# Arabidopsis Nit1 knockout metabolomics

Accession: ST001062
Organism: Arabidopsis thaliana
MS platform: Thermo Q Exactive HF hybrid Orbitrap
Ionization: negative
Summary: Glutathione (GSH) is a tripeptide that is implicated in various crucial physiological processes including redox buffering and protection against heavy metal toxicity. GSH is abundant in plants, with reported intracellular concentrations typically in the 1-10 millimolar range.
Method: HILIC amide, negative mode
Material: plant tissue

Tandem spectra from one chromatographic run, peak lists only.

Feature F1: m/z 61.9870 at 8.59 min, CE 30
61.987;1000

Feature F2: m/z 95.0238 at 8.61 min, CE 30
52.018;414,
58.358;480,
67.478;471,
73.575;418,
85.608;543,
93.371;437,
95.024;1000

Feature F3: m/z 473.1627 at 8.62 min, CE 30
59.013;29,
70.029;19,
71.013;33,
71.024;14,
73.028;18,
89.023;41,
95.024;36,
97.028;12,
101.023;46,
111.019;17,
113.034;260,
114.018;136,
119.034;14,
131.022;11,
131.045;1000,
161.045;36,
179.055;33,
221.066;34

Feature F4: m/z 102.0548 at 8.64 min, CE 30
84.045;8,
102.055;1000

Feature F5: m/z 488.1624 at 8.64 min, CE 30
102.055;170,
128.034;189,
146.045;1000,
146.073;12

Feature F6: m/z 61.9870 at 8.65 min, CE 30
61.987;1000

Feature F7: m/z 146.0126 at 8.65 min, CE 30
85.028;12,
102.055;1000,
128.034;457

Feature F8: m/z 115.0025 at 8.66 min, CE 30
71.013;1000,
110.111;14,
112.881;12,
115.002;114

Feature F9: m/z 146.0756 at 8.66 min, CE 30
84.044;10,
102.055;1000,
128.034;434

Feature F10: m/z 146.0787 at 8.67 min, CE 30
102.055;1000,
112.961;15,
128.034;456

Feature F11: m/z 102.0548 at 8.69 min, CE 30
51.420;22,
55.338;18,
66.208;20,
68.931;21,
88.092;22,
102.055;1000

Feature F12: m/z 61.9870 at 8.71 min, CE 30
61.987;1000

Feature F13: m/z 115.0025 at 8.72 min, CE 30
53.573;20,
59.484;23,
71.013;1000,
115.003;114

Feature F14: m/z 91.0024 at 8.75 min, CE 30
54.788;803,
64.044;1000

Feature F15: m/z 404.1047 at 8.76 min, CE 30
61.987;1000

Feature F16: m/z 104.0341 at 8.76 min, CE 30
72.008;518,
74.023;1000,
88.397;18,
100.606;21,
104.034;319

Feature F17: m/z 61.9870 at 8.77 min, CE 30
61.987;1000

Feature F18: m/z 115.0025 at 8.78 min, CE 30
71.013;1000,
111.304;23,
115.002;113

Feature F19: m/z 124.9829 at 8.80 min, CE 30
61.987;1000

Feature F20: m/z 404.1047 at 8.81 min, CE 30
61.987;1000

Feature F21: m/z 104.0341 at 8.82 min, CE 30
72.008;486,
74.023;1000,
104.034;333

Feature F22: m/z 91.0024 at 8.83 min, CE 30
65.817;1000,
74.375;973

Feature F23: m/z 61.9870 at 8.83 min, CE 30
61.987;1000

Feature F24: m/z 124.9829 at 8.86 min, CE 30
61.987;1000,
79.220;12,
80.549;11,
96.992;15,
99.163;10,
119.262;10

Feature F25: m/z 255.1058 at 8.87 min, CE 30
61.987;1000,
124.983;36,
136.991;28

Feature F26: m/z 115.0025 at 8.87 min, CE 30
52.236;74,
55.968;74,
71.013;1000,
74.452;68

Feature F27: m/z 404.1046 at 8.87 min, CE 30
61.987;1000

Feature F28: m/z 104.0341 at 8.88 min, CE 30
72.008;534,
74.023;1000,
104.034;372

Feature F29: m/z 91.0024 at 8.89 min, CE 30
54.276;922,
55.247;858,
61.572;1000,
66.330;938,
67.701;915,
86.366;944

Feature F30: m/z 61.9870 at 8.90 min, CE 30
61.987;1000
